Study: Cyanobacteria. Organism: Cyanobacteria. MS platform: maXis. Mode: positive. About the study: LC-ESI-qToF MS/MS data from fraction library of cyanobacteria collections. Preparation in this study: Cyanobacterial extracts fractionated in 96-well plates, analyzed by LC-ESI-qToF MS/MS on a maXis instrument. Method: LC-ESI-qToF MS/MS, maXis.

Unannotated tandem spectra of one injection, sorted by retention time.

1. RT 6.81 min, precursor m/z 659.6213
141.0159 (387), 144.0802 (387), 173.0943 (387), 199.1415 (360), 217.1034 (693), 220.9452 (459), 421.2046 (450), 449.2114 (405), 508.2934 (369), 523.2676 (423), 537.2865 (999), 543.2224 (423), 563.3010 (459), 565.2758 (702), 585.2661 (405), 628.3201 (450), 631.2567 (396), 632.2874 (414)

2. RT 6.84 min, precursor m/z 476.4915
104.0591 (662), 112.0494 (636), 123.1163 (688), 135.0024 (675), 142.0670 (727), 163.0717 (883), 181.0473 (636), 190.1158 (675), 199.1530 (688), 227.0835 (844), 232.1084 (688), 250.1776 (999), 287.2303 (597), 394.2427 (779), 396.2571 (636), 422.0975 (636), 433.0987 (688), 459.2685 (753)

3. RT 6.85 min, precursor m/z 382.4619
105.0010 (447), 107.0826 (373), 111.0428 (395), 131.0805 (388), 135.0810 (440), 141.0893 (425), 144.1425 (328), 153.0933 (380), 177.1610 (432), 184.0446 (321), 187.1507 (328), 205.1572 (559), 223.1699 (999), 224.1775 (455), 251.2003 (589), 341.2046 (373), 351.1363 (537), 380.2174 (350)

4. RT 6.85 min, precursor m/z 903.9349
462.2380 (999), 463.2409 (205), 464.2361 (350), 465.2393 (117)

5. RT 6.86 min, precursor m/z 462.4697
157.0619 (319), 162.0911 (513), 177.0912 (999), 213.0663 (299), 250.1766 (760), 372.2535 (219), 394.2344 (314), 396.2526 (266), 426.2593 (332)

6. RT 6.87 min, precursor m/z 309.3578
111.0346 (280), 134.9586 (286), 150.0277 (376), 218.8657 (318), 221.1534 (255), 258.1061 (344), 307.1824 (509), 307.2259 (999), 307.2568 (197)

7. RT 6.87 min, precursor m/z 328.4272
79.9949 (61), 103.0732 (62), 123.1164 (61), 143.0864 (62), 185.1450 (68), 186.2268 (66), 190.1654 (82), 199.1897 (69), 207.1757 (102), 209.1823 (61), 263.9048 (65), 285.2733 (64), 286.3041 (84), 294.2780 (999), 295.2811 (292), 296.2771 (90), 326.3053 (87), 326.3701 (104)

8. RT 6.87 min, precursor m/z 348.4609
91.0531 (457), 100.1093 (420), 110.9738 (439), 111.0408 (383), 113.0564 (504), 146.1153 (495), 161.0962 (532), 186.1426 (420), 187.1048 (392), 223.1486 (411), 231.1669 (373), 270.3171 (532), 307.0375 (364), 309.2016 (850), 314.1872 (429), 328.1891 (411), 345.2412 (364), 346.2441 (999)

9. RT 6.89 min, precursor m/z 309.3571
97.9670 (162), 119.0815 (136), 123.1166 (139), 147.1104 (136), 149.0206 (159), 149.0400 (149), 158.8817 (146), 164.1155 (149), 171.1346 (152), 173.1289 (165), 229.0725 (130), 272.8815 (126), 276.2310 (133), 280.1934 (143), 291.1660 (143), 307.1858 (152), 307.2235 (999), 307.2580 (444)

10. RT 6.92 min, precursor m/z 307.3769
95.0857 (307), 103.0551 (237), 121.0983 (365), 139.0222 (339), 143.0842 (538), 165.0930 (352), 165.1187 (263), 165.1545 (282), 186.1374 (301), 188.1242 (256), 240.1494 (256), 247.0993 (250), 247.2088 (263), 263.2041 (365), 285.9678 (307), 297.0724 (256), 305.1568 (999), 305.2032 (275)

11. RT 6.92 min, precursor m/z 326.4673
184.1682 (37), 294.2789 (999), 295.2828 (137), 296.2854 (44)

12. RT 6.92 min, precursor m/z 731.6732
348.2837 (463), 349.2888 (112), 377.2304 (999), 378.2319 (523), 391.1823 (103), 535.2676 (141), 557.2278 (127), 583.2382 (103), 609.3065 (231), 624.3011 (100), 637.3027 (104), 657.2737 (324), 658.2728 (193), 659.2814 (225), 660.2920 (117), 684.2652 (104), 704.2774 (114), 728.4581 (124)

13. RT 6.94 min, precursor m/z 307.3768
131.0831 (330), 141.1606 (398), 149.0231 (449), 151.1461 (356), 155.1125 (313), 157.1037 (474), 161.1317 (381), 165.0216 (415), 173.1290 (322), 199.1507 (305), 205.1021 (322), 233.0678 (457), 241.1866 (347), 275.9633 (305), 287.2378 (322), 305.1570 (999), 305.2029 (372), 305.2546 (525)

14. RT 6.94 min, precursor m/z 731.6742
348.2855 (238), 377.2273 (999), 378.2392 (258), 436.2274 (283), 437.2312 (180), 464.2223 (281), 535.2756 (292), 563.2600 (186), 577.2672 (195), 609.3051 (472), 629.3204 (189), 637.3134 (235), 638.3035 (212), 657.2714 (827), 658.2797 (739), 659.2899 (378), 660.2909 (289), 729.4630 (218)

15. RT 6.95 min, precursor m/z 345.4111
101.9472 (716), 131.0831 (634), 139.0739 (581), 143.0652 (607), 153.0921 (662), 160.1281 (567), 173.1002 (554), 225.0880 (500), 268.2638 (999), 279.2185 (621), 291.2611 (486), 303.2392 (581), 307.2157 (594), 311.1445 (513), 313.1763 (486), 325.2621 (513), 333.2043 (567), 343.2231 (932)

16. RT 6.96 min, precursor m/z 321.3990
97.0651 (407), 107.0602 (264), 137.0570 (328), 137.0936 (307), 161.0584 (314), 169.0690 (343), 175.1111 (335), 197.1257 (328), 199.1225 (307), 209.0415 (278), 238.8869 (321), 272.9307 (285), 277.1792 (514), 277.6945 (392), 278.1455 (271), 282.2085 (285), 292.2533 (271), 319.2227 (999)

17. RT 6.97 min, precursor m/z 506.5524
143.0699 (211), 173.1210 (223), 197.0615 (191), 214.0419 (175), 285.1410 (203), 292.1870 (999), 293.1880 (223), 309.1925 (203), 309.2520 (207), 317.2206 (219), 333.7090 (183), 334.8076 (264), 343.1853 (183), 348.1236 (219), 401.2095 (207), 490.3036 (175), 503.3326 (414), 504.3080 (223)

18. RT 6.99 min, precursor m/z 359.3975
93.0671 (687), 117.0665 (718), 151.0605 (781), 160.0148 (765), 178.1016 (796), 178.9975 (656), 263.2461 (656), 274.9692 (672), 277.1776 (750), 301.2066 (765), 302.3043 (734), 309.0842 (890), 313.1727 (812), 316.1585 (812), 328.2651 (703), 332.2533 (703), 357.1486 (906), 357.2125 (999)

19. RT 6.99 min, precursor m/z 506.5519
131.0876 (140), 133.0838 (146), 144.0759 (140), 171.0565 (143), 171.1164 (155), 204.1144 (183), 209.1163 (152), 217.9750 (186), 232.9382 (149), 246.1557 (137), 266.1075 (137), 292.1852 (999), 293.1890 (280), 294.8783 (137), 304.8940 (152), 309.1716 (140), 316.1514 (177), 503.3015 (189)

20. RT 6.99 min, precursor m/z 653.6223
321.1521 (280), 359.2109 (443), 463.2238 (313), 464.2197 (345), 493.2157 (240), 507.2371 (240), 575.2657 (280), 578.2560 (313), 578.2663 (353), 579.2521 (260), 593.2708 (999), 594.2717 (406), 609.2770 (244), 610.2654 (276), 635.2860 (605), 638.2704 (410), 639.2792 (301), 650.4224 (227)

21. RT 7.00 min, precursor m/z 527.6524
131.0830 (430), 215.1233 (366), 279.2351 (398), 294.1886 (439), 295.1688 (382), 310.9163 (390), 326.2244 (398), 327.1882 (366), 367.1916 (325), 371.1520 (317), 379.2412 (341), 412.0137 (455), 427.1947 (333), 440.8563 (317), 462.2480 (325), 462.8343 (325), 499.2478 (317), 525.3018 (999)

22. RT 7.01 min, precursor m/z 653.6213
227.1404 (432), 243.9632 (416), 270.9787 (479), 451.2227 (432), 463.2297 (440), 464.2211 (511), 515.3398 (440), 576.2686 (551), 582.7057 (423), 593.2704 (999), 594.2682 (440), 610.2429 (527), 610.2842 (464), 635.2889 (432), 636.3326 (479), 637.2990 (583), 638.2720 (855), 639.2794 (943)

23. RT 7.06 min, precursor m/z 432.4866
149.0235 (212), 206.1607 (208), 257.1198 (212), 257.1581 (217), 273.1974 (241), 297.1824 (371), 311.2891 (337), 312.2906 (275), 314.1631 (225), 332.2182 (999), 344.2296 (212), 371.1877 (217), 397.7781 (266), 416.0394 (321), 429.2710 (283), 430.2725 (375), 430.3226 (241), 430.3866 (604)

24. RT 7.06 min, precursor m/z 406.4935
98.0597 (715), 135.1206 (551), 145.1024 (626), 147.1130 (551), 177.1789 (581), 181.1657 (880), 216.1212 (999), 231.0917 (626), 287.1570 (581), 304.2172 (760), 320.2082 (567), 329.1889 (626), 341.0991 (596), 359.2556 (567), 365.2615 (567), 374.9645 (626), 376.2756 (671), 387.2629 (581)

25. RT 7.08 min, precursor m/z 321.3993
114.9812 (999), 133.0677 (999), 135.1136 (603), 167.9171 (841), 188.1324 (856), 201.1632 (618), 219.1750 (714), 226.0919 (698), 239.1268 (666), 241.1895 (714), 245.2232 (650), 295.2200 (634), 305.2448 (555), 319.1273 (618), 319.2261 (952)

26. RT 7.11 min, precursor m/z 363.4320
122.0985 (354), 131.0862 (368), 170.1545 (354), 226.9480 (507), 227.1999 (354), 230.1303 (361), 238.2228 (354), 241.2047 (361), 261.1161 (423), 267.0849 (465), 273.1967 (416), 289.2505 (361), 292.2325 (479), 297.1747 (680), 315.1686 (895), 319.2312 (999), 361.2323 (451), 361.2759 (382)

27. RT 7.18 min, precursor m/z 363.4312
133.0608 (178), 147.0766 (201), 158.9644 (186), 163.1457 (329), 175.0215 (197), 189.1324 (182), 225.1534 (186), 253.0457 (298), 265.2447 (174), 277.1144 (201), 289.2000 (194), 297.1804 (283), 302.2419 (182), 330.2542 (252), 343.2788 (178), 361.1200 (205), 361.1458 (244), 361.2350 (999)

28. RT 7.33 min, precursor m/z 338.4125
95.0859 (968), 119.0839 (999), 135.1139 (768), 151.1195 (983), 175.1536 (646), 183.1746 (722), 195.1423 (722), 201.1580 (646), 221.1624 (784), 224.9093 (630), 239.1274 (676), 256.8745 (661), 262.1599 (615), 268.1665 (646), 302.1804 (845), 303.2258 (676), 310.2682 (646), 319.2623 (630)

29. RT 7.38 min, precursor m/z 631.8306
105.0696 (79), 122.0957 (134), 177.1622 (32), 204.1404 (33), 218.1561 (52), 316.2634 (999), 317.2664 (320), 318.2673 (64), 319.2240 (35)

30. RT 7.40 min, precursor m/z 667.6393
241.1399 (245), 338.2472 (332), 354.2216 (969), 436.2311 (263), 464.2238 (444), 477.1946 (214), 478.1848 (232), 565.2816 (293), 566.2771 (257), 575.2698 (317), 578.2549 (371), 593.2756 (999), 594.2824 (356), 623.2889 (275), 649.3014 (275), 650.3066 (223), 652.2895 (251), 653.2936 (528)

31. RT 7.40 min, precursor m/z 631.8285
105.0692 (73), 122.0946 (102), 148.0773 (49), 177.1623 (49), 247.1870 (31), 316.2631 (999), 317.2659 (320)

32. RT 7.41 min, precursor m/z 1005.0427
226.9571 (41), 322.1943 (38), 401.9399 (41), 495.3491 (33), 566.2933 (36), 574.1564 (32), 607.1603 (32), 639.5208 (38), 646.2717 (53), 667.2624 (42), 671.2855 (48), 674.2725 (54), 689.2927 (999), 690.2948 (408), 691.3010 (182), 782.7042 (35), 863.5027 (47), 977.5396 (33)

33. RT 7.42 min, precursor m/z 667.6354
338.2501 (277), 354.2188 (999), 464.2184 (308), 478.2005 (353), 492.2102 (363), 536.2795 (249), 553.2799 (245), 564.2454 (284), 565.2698 (342), 575.2613 (823), 578.2526 (242), 579.2510 (450), 593.2745 (871), 594.2699 (474), 624.2914 (356), 649.2957 (422), 652.2866 (539), 653.2969 (346)

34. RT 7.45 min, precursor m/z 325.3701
108.0877 (78), 117.0341 (72), 141.0425 (72), 149.1315 (109), 179.0486 (74), 186.2221 (93), 189.1660 (117), 192.0916 (86), 193.0663 (125), 197.0483 (113), 220.1787 (86), 221.9655 (99), 281.1784 (76), 281.9162 (74), 282.2777 (140), 288.1371 (107), 323.2557 (999)

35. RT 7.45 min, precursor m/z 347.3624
149.1277 (76), 152.0552 (85), 208.7634 (102), 269.1425 (89), 270.2796 (74), 286.1681 (80), 287.1961 (72), 289.2020 (78), 293.2504 (68), 303.2479 (116), 304.2588 (999), 305.2623 (226), 342.1566 (83), 345.2416 (193)

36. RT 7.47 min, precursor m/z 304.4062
119.0853 (437), 121.0985 (666), 135.1146 (999), 147.1146 (459), 148.1169 (407), 149.0263 (474), 149.0944 (488), 159.1097 (399), 161.1305 (437), 169.1102 (474), 193.1240 (622), 193.1584 (385), 205.1236 (688), 221.1525 (547), 229.1685 (399), 285.2210 (577), 287.1429 (407), 302.2148 (466)

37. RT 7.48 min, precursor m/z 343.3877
199.0540 (38), 282.2740 (57), 304.2605 (999), 305.2628 (199), 318.1711 (36), 319.1833 (37), 341.1790 (30)

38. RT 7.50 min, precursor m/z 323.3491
95.0821 (595), 102.0883 (633), 107.0905 (683), 149.0931 (607), 150.1045 (569), 161.0856 (772), 173.1382 (569), 177.1299 (746), 188.1369 (645), 191.1398 (582), 247.2062 (999), 258.1997 (645), 275.2005 (948), 276.2015 (582), 280.2348 (607), 304.2587 (582), 307.2682 (569), 321.2492 (999)

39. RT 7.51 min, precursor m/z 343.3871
97.1008 (31), 239.1786 (31), 304.2605 (999), 305.2633 (202), 341.1422 (35)

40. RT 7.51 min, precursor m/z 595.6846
238.0507 (37), 292.2807 (36), 301.1984 (82), 317.1768 (999), 318.1843 (101), 319.1808 (76), 319.2300 (52), 335.1898 (287), 336.1926 (99), 462.2033 (45), 504.2065 (39), 507.1953 (72), 507.2438 (45), 536.2297 (94), 537.2371 (39), 567.2667 (41), 593.2559 (38), 593.4789 (41)

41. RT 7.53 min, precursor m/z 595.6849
145.0986 (51), 158.1166 (41), 193.0814 (41), 201.9393 (44), 282.2809 (62), 298.2227 (51), 301.2014 (140), 317.1774 (999), 318.1805 (267), 319.1876 (73), 335.1896 (562), 336.1929 (123), 339.1825 (45), 353.1993 (59), 384.1796 (46), 531.3096 (45), 535.2343 (44), 563.3121 (48)

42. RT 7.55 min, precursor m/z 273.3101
104.0762 (190), 139.0821 (178), 153.0221 (199), 159.0840 (216), 207.1783 (199), 211.2100 (186), 212.2066 (407), 219.2131 (208), 229.2128 (263), 229.2530 (199), 230.2203 (999), 231.2262 (881), 247.2245 (305), 248.2281 (419), 255.1710 (190), 260.1403 (258), 271.0703 (415), 271.2823 (279)

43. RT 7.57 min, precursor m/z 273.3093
98.1017 (122), 107.9750 (122), 110.1025 (136), 124.1176 (175), 142.1210 (122), 149.1340 (133), 159.1295 (130), 201.1998 (133), 212.2099 (450), 229.2140 (552), 230.2194 (999), 231.2221 (358), 247.1937 (139), 255.1778 (125), 258.2509 (133), 259.9982 (122), 267.1600 (211), 271.1530 (169)

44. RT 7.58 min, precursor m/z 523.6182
136.1253 (64), 210.1332 (54), 212.2207 (49), 229.2113 (47), 231.0978 (46), 239.1396 (53), 252.1575 (45), 253.1066 (45), 273.1798 (999), 274.1130 (49), 274.1831 (207), 275.1870 (72), 308.2327 (48), 358.0555 (51), 447.2960 (50), 461.2602 (46), 507.2331 (63), 521.3739 (65)

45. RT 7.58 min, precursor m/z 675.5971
133.1058 (495), 135.1127 (359), 167.0669 (376), 174.9975 (401), 176.0307 (350), 215.1437 (410), 267.0731 (384), 427.3215 (350), 448.1506 (376), 550.2389 (384), 589.3652 (367), 603.4363 (359), 624.2714 (453), 626.2217 (350), 659.2617 (401), 671.8652 (487), 673.2596 (999), 673.4323 (393)

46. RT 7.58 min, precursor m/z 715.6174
448.2261 (490), 461.1923 (258), 548.2780 (254), 549.2748 (228), 576.2722 (354), 577.2808 (346), 580.2824 (313), 595.2952 (361), 608.2988 (844), 609.3002 (475), 621.2753 (240), 636.2935 (623), 637.2912 (302), 638.3087 (313), 655.2585 (999), 656.2796 (442), 687.2497 (516), 712.4160 (402)

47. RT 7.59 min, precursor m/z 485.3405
97.0984 (525), 155.1415 (628), 160.0974 (917), 226.0398 (515), 254.2887 (639), 283.0542 (567), 298.0778 (515), 299.0692 (793), 299.0947 (556), 301.0597 (948), 350.1334 (567), 374.0889 (546), 417.2474 (567), 419.3635 (628), 446.2879 (670), 459.0793 (546), 482.5325 (999), 483.5255 (886)

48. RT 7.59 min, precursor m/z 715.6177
162.0137 (229), 212.1571 (243), 285.1084 (234), 345.1777 (229), 463.2110 (256), 507.5873 (252), 547.6938 (252), 548.2720 (319), 549.2641 (328), 595.2842 (243), 608.2985 (445), 609.2211 (265), 609.2995 (369), 636.2926 (999), 655.2548 (715), 656.2580 (243), 711.4369 (297), 713.2762 (274)

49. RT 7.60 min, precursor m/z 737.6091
201.0926 (699), 224.0863 (675), 238.1561 (712), 273.2047 (637), 277.1355 (624), 294.0670 (687), 323.1880 (912), 380.2249 (624), 485.1049 (887), 490.2776 (649), 505.1920 (675), 508.0940 (612), 539.2797 (637), 566.2881 (637), 635.2843 (899), 673.4290 (675), 735.3018 (949), 735.4080 (999)

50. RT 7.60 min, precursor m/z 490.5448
111.0042 (228), 153.0504 (282), 182.0763 (659), 185.1368 (228), 193.0876 (239), 222.0774 (303), 279.2029 (244), 321.1788 (244), 345.2067 (292), 360.2463 (691), 360.2955 (255), 366.1616 (324), 415.3516 (239), 424.1811 (223), 447.3003 (239), 487.1078 (308), 487.2645 (287), 488.1081 (999)

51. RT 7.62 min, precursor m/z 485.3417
111.0795 (345), 114.0920 (382), 179.1806 (360), 225.0609 (999), 225.1803 (330), 226.0614 (588), 227.0394 (544), 265.0185 (367), 273.1794 (544), 273.2535 (360), 284.0472 (338), 300.1505 (441), 315.1756 (353), 330.1256 (389), 448.4449 (485), 482.2850 (683), 482.5183 (617), 483.2552 (588)

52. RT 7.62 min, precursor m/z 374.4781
105.9573 (829), 121.9678 (660), 131.0819 (745), 191.9940 (813), 194.9663 (813), 205.0133 (745), 212.1828 (999), 229.0634 (779), 251.1254 (779), 261.0977 (796), 269.9451 (728), 269.9941 (677), 274.1423 (847), 305.1660 (711), 317.3282 (694), 333.1547 (677), 357.0722 (779), 371.2614 (694)

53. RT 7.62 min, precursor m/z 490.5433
97.0618 (533), 108.0762 (455), 114.1005 (455), 150.1244 (466), 153.0493 (511), 178.1168 (511), 182.0757 (977), 249.1273 (533), 268.1338 (488), 271.1920 (544), 273.1834 (488), 313.3076 (544), 335.2024 (522), 386.2459 (477), 487.3552 (833), 488.1113 (999), 488.3259 (511), 488.8460 (488)

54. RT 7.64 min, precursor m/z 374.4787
133.9587 (314), 169.0917 (293), 176.9902 (278), 180.1221 (307), 193.0072 (307), 261.1461 (321), 267.1640 (364), 301.8524 (321), 308.9770 (328), 309.1974 (350), 316.0962 (307), 332.1505 (335), 332.2839 (392), 340.1714 (314), 341.2144 (285), 371.2424 (321), 372.1718 (471), 372.2580 (999)

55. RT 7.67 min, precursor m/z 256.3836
91.0537 (810), 97.1011 (773), 111.0334 (792), 111.0838 (886), 112.1179 (905), 133.1012 (754), 134.1016 (735), 135.1173 (810), 156.0497 (792), 165.1216 (829), 172.9059 (810), 173.0943 (905), 183.9150 (792), 194.1062 (999), 199.9570 (943), 205.1930 (980), 224.1427 (905), 233.9344 (924)

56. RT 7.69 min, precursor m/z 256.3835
95.0843 (827), 116.1071 (640), 119.0802 (640), 151.1133 (640), 165.1691 (687), 179.1460 (624), 189.0938 (999), 193.1260 (640), 195.1720 (780), 195.9093 (640), 207.1727 (999), 209.1362 (718), 214.1320 (858), 221.1115 (702), 225.9872 (702), 248.9546 (874), 253.9141 (749), 254.1749 (687)

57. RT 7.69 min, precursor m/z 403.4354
109.1004 (388), 129.9885 (351), 150.9789 (398), 171.1521 (416), 245.1878 (490), 271.1265 (490), 293.0780 (342), 295.0598 (333), 323.1568 (370), 323.2011 (416), 331.0995 (999), 332.0952 (388), 349.1061 (435), 363.1936 (361), 383.1747 (379), 389.3217 (407), 400.3239 (351), 401.0807 (425)

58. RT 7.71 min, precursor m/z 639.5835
204.1565 (238), 431.9477 (238), 435.2105 (318), 478.2027 (269), 491.2176 (310), 492.2162 (276), 504.2116 (291), 535.2847 (253), 547.2733 (223), 551.2245 (556), 565.2487 (303), 579.2601 (999), 580.2701 (477), 593.2374 (257), 608.2826 (321), 611.2617 (250), 637.2985 (946), 637.3570 (261)

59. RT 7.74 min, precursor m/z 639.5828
366.2251 (80), 478.1954 (134), 479.2048 (119), 480.3874 (82), 491.2098 (98), 505.2197 (75), 535.1965 (98), 551.2198 (186), 552.2312 (91), 561.2892 (98), 562.2940 (84), 576.4399 (82), 579.2565 (999), 580.2607 (627), 581.2607 (104), 582.2778 (103), 612.2546 (102), 637.3244 (80)

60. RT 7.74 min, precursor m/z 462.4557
121.0640 (564), 139.1453 (371), 151.1130 (328), 157.0388 (999), 158.0440 (314), 189.0687 (293), 205.0813 (300), 206.0284 (407), 219.1657 (364), 226.0406 (285), 226.9539 (278), 279.1920 (863), 280.1932 (542), 360.2867 (293), 375.2584 (300), 403.0747 (285), 418.2301 (285), 442.1505 (321)

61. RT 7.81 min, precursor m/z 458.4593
104.1129 (443), 145.0628 (331), 161.0678 (471), 165.0950 (331), 216.1048 (387), 217.1532 (549), 221.1353 (380), 278.1099 (366), 355.2821 (408), 365.3812 (464), 371.8791 (352), 390.2386 (415), 406.7068 (387), 422.2676 (921), 453.2507 (999), 455.3096 (429), 456.3222 (436), 456.3546 (534)

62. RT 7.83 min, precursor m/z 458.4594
135.1194 (178), 145.0612 (312), 179.0819 (188), 211.1261 (164), 216.1835 (164), 275.1874 (188), 291.2108 (191), 305.2562 (191), 351.1460 (174), 389.2782 (138), 412.4039 (141), 422.2658 (999), 424.2768 (138), 425.4391 (138), 454.2398 (161), 455.3276 (141), 456.2467 (164), 456.3132 (305)

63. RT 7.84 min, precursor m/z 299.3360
136.1181 (500), 138.1334 (552), 164.9184 (670), 171.1754 (460), 219.2079 (526), 219.2308 (526), 220.1716 (579), 220.2116 (999), 231.0944 (526), 238.2245 (434), 239.0837 (473), 239.2379 (539), 243.0596 (644), 257.2439 (513), 275.2568 (565), 283.1927 (526), 297.2412 (552), 297.2956 (552)

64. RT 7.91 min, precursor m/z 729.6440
307.2277 (592), 309.2442 (249), 476.2156 (332), 548.2784 (253), 563.2622 (207), 576.2776 (245), 577.2791 (694), 603.2580 (264), 622.3130 (742), 623.3207 (339), 650.3097 (283), 651.3273 (234), 655.2574 (999), 656.2578 (720), 657.2645 (309), 683.2484 (264), 701.2868 (215), 727.4525 (452)

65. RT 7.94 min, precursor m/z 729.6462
213.1241 (257), 236.2356 (234), 307.2228 (898), 308.2222 (389), 420.1952 (220), 443.2111 (220), 507.2508 (348), 520.2537 (225), 548.2792 (431), 549.2838 (431), 608.3051 (225), 622.3174 (325), 650.3065 (371), 651.3102 (225), 655.2534 (999), 656.2629 (655), 683.6326 (238), 727.4561 (490)

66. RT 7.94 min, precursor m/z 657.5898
175.0959 (101), 307.2249 (999), 373.1475 (99), 373.2128 (551), 373.2661 (132), 373.4084 (101), 374.2173 (341), 434.2843 (97), 522.2710 (124), 536.2814 (130), 537.2805 (124), 550.2968 (350), 551.3002 (136), 567.2632 (95), 578.2804 (130), 579.2943 (124), 620.2969 (120), 655.4166 (146)

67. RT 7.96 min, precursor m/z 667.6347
109.0640 (257), 151.1118 (236), 231.0800 (207), 260.9439 (199), 388.2427 (203), 397.2326 (232), 434.2086 (240), 464.2244 (282), 491.2282 (245), 517.2102 (199), 535.2701 (278), 537.2745 (307), 577.2877 (207), 593.2798 (999), 594.2779 (485), 595.2852 (435), 609.3041 (245), 649.7275 (203)

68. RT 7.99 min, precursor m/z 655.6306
279.1868 (112), 324.2089 (91), 337.1391 (89), 339.1940 (252), 533.2534 (89), 561.2588 (125), 575.2676 (202), 576.2738 (109), 593.2667 (201), 594.2781 (89), 620.2948 (89), 622.2844 (86), 635.2828 (461), 635.3611 (118), 636.2922 (181), 652.4650 (95), 653.2948 (999), 653.3775 (146)

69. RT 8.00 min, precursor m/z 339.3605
120.8351 (55), 120.9138 (56), 131.0848 (65), 149.0177 (64), 179.0558 (75), 205.9119 (69), 207.1328 (55), 231.1278 (70), 255.1710 (54), 279.1906 (999), 280.1972 (273), 281.1960 (66), 295.1693 (76), 296.8260 (66), 304.2660 (52), 314.1740 (71), 327.1745 (52), 337.1979 (226)

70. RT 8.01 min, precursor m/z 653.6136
271.0836 (280), 332.2229 (377), 334.2309 (235), 339.1960 (567), 345.2399 (570), 346.2458 (300), 460.2304 (203), 548.3751 (238), 575.2650 (464), 576.2703 (251), 594.2755 (168), 607.3328 (171), 619.2880 (409), 635.2930 (999), 636.2827 (309), 650.4285 (283), 651.3197 (216), 651.4256 (196)

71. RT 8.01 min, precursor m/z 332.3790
123.1138 (311), 125.1309 (266), 141.0371 (305), 174.0934 (292), 191.1763 (266), 205.0933 (259), 223.1637 (337), 237.2201 (305), 255.1939 (285), 261.1136 (247), 271.1328 (266), 285.1861 (999), 286.1921 (207), 292.2675 (234), 330.1756 (240)

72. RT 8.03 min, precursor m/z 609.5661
332.2199 (864), 475.2124 (420), 476.2277 (763), 477.2265 (550), 478.2233 (467), 487.2289 (378), 503.2428 (999), 504.2097 (378), 504.2485 (444), 517.2176 (432), 519.2232 (396), 532.2389 (390), 549.2459 (585), 550.2538 (686), 551.2554 (449), 559.2325 (763), 560.2386 (792), 591.2584 (597)

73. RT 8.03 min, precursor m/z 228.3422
90.9746 (515), 97.1115 (666), 98.1179 (505), 105.9343 (483), 111.1157 (505), 128.9479 (397), 141.9520 (494), 143.9966 (515), 145.9274 (999), 149.1269 (430), 156.1245 (387), 158.0372 (441), 163.9417 (462), 187.9602 (537), 203.1432 (612), 210.2166 (419)

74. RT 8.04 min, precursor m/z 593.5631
109.0948 (248), 139.0780 (228), 165.0620 (248), 197.1562 (228), 277.1810 (336), 285.0671 (336), 301.1641 (243), 307.2188 (228), 351.1825 (228), 510.8842 (243), 538.2832 (238), 549.2502 (575), 550.2469 (311), 566.2843 (342), 577.2790 (367), 578.2549 (999), 579.2564 (378), 591.3694 (254)
